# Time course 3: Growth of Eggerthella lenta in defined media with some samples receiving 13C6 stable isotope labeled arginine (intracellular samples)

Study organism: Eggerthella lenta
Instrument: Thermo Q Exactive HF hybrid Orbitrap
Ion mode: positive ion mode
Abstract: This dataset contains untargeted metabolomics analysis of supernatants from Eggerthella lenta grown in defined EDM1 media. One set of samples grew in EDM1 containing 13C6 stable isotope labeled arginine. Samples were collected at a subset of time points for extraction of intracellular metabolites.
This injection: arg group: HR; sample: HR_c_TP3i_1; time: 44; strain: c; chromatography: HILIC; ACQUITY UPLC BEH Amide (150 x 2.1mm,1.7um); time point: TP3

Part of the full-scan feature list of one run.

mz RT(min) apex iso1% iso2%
337.1213 4.77 4.3e4 - -
157.1701 4.78 1.1e5 - -
214.1227 4.78 1.0e5 - -
183.0321 4.78 7.5e4 - -
309.8953 4.78 5.8e4 - -
316.7973 4.78 5.5e4 - -
277.8605 4.78 5.1e4 - -
126.1109 4.78 4.7e4 - -
258.8859 4.78 4.4e4 - -
197.9800 4.78 4.2e4 - -
112.0758 4.78 4.1e4 - -
200.0743 4.78 5.9e4 - -
303.9043 4.79 1.3e5 - -
60.0574 4.79 7.0e4 - -
144.1385 4.79 5.1e4 - -
168.9198 4.79 4.9e4 - -
118.9429 4.80 8.1e4 - -
231.1302 4.80 6.8e4 - -
140.9668 4.80 6.7e4 - -
233.1219 4.80 5.7e4 - -
134.0813 4.80 4.0e4 - -
286.8920 4.81 2.9e5 - -
464.7231 4.81 1.0e5 - -
213.2071 4.81 8.6e4 - -
214.0533 4.81 6.0e4 - -
228.2322 4.81 5.8e4 - -
97.9651 4.81 5.3e4 - -
201.9763 4.81 5.0e4 - -
154.9904 4.82 2.2e5 - -
318.7925 4.82 2.0e5 - -
120.1035 4.82 1.2e5 - -
197.1675 4.82 9.7e4 - -
214.1191 4.82 8.5e4 - -
137.0460 4.82 7.6e4 - -
160.1083 4.82 7.1e4 - -
115.9794 4.82 6.2e4 - -
88.9685 4.82 4.7e4 - -
165.1251 4.83 3.7e5 - -
98.9693 4.83 1.7e5 - -
306.2277 4.83 1.5e5 - -
60.0810 4.83 5.1e4 - -
268.1042 4.84 5.1e5 16 -
206.1394 4.84 1.3e5 - -
74.0936 4.84 6.2e4 - -
140.1265 4.84 4.9e4 - -
389.5887 4.84 3.9e4 - -
320.8840 4.84 3.9e4 - -
596.5705 4.84 3.9e4 - -
214.1494 4.85 2.4e5 - -
196.1864 4.85 4.7e4 - -
182.9419 4.85 4.4e4 - -
232.1130 4.85 4.1e4 - -
140.9667 4.86 5.8e4 - -
194.1181 4.87 5.3e4 - -
61.0399 4.88 4.4e5 - -
371.3272 4.89 8.3e4 - -
214.0568 4.89 6.6e4 - -
213.9742 4.89 5.3e4 - -
518.3174 4.89 5.0e4 - -
97.9650 4.89 4.5e4 - -
115.1231 4.90 1.6e5 - -
348.2385 4.90 1.1e5 - -
60.0576 4.90 8.8e4 - -
217.0980 4.90 7.0e4 - -
183.0008 4.90 5.6e4 - -
125.1075 4.91 5.1e5 10 -
122.0966 4.91 1.7e5 - -
144.0810 4.91 1.5e5 - -
196.1521 4.91 7.9e4 - -
236.1642 4.91 5.4e4 - -
161.1076 4.91 4.0e4 - -
140.9962 4.92 3.9e5 9 -
182.9764 4.92 2.2e5 - -
96.9611 4.92 1.4e5 - -
317.2801 4.92 6.5e4 - -
640.5965 4.92 6.2e4 - -
182.9694 4.92 5.7e4 - -
198.1769 4.93 3.0e5 - -
214.0305 4.93 3.0e5 - -
99.0918 4.93 8.1e4 - -
196.1837 4.93 7.8e4 - -
109.0225 4.93 6.9e4 - -
214.0534 4.93 5.2e4 - -
102.1279 4.94 6.1e5 - -
102.0915 4.94 3.3e5 - -
99.0138 4.94 1.3e5 - -
90.0915 4.94 6.5e4 - -
214.2051 4.94 5.2e4 - -
161.9735 4.94 4.1e4 - -
196.1616 4.95 2.6e5 - -
141.9537 4.95 2.3e5 - -
131.9299 4.95 1.7e5 - -
270.1493 4.95 7.2e4 - -
357.8238 4.95 6.0e4 - -
540.3308 4.95 4.8e4 - -
144.9889 4.95 4.0e4 - -
197.1683 4.96 9.6e4 - -
110.5219 4.96 9.2e4 - -
313.1949 4.96 9.2e4 - -
150.0585 4.96 9.0e4 - -
